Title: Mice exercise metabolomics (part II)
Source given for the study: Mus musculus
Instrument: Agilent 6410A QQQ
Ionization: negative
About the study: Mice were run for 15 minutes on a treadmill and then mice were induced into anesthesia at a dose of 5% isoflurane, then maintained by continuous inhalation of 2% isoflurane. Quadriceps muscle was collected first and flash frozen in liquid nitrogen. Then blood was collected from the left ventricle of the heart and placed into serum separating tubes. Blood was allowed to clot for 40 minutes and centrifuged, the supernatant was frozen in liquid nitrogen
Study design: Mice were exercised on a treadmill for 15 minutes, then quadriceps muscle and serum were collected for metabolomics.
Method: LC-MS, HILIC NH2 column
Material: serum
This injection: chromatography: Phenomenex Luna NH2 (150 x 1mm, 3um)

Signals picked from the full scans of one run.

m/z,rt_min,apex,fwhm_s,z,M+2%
255.236,16.66,4.0e3,19,1,-
197.811,16.66,2.4e3,17,-,-
247.044,16.68,3.5e3,13,-,-
171.012,16.74,2.3e3,9,-,-
361.077,16.78,3.0e4,10,-,-
424.035,16.78,8.3e3,9,1,10
404.018,16.78,7.3e3,10,1,54
579.990,16.78,4.6e3,9,1,19
708.139,16.78,3.9e3,7,1,-
503.012,16.78,3.8e3,9,1,13
360.077,16.78,3.7e3,9,-,-
715.103,16.78,2.4e3,6,1,-
346.060,16.79,2.3e5,9,1,2
361.079,16.79,3.3e4,8,-,-
502.014,16.79,1.6e4,8,1,13
693.121,16.79,1.3e4,7,1,-
368.041,16.79,3.8e3,8,1,-
121.032,16.86,2.9e3,10,-,-
247.044,16.89,3.3e3,43,-,-
248.974,16.91,3.0e3,83,-,-
258.924,16.93,3.8e3,60,-,-
234.926,16.98,3.1e3,9,-,-
312.910,16.99,2.5e3,17,-,-
197.810,17.13,3.2e3,34,-,-
195.814,17.13,2.5e3,52,-,-
175.045,17.19,7.3e3,113,-,-
234.922,17.19,3.0e3,9,-,-
255.236,17.23,3.9e3,37,-,-
346.063,17.26,2.9e3,8,-,-
154.955,17.28,4.3e3,8,-,-
154.950,17.29,5.4e3,107,-,-
234.926,17.31,3.6e3,11,-,-
233.931,17.31,3.3e3,9,-,-
232.927,17.39,2.2e4,34,-,-
208.937,17.39,1.7e4,36,-,-
336.901,17.39,3.1e3,35,-,-
210.936,17.41,8.2e3,7,-,-
286.914,17.43,1.4e4,43,-,-
248.973,17.46,2.7e3,12,-,-
234.923,17.48,3.1e3,29,-,-
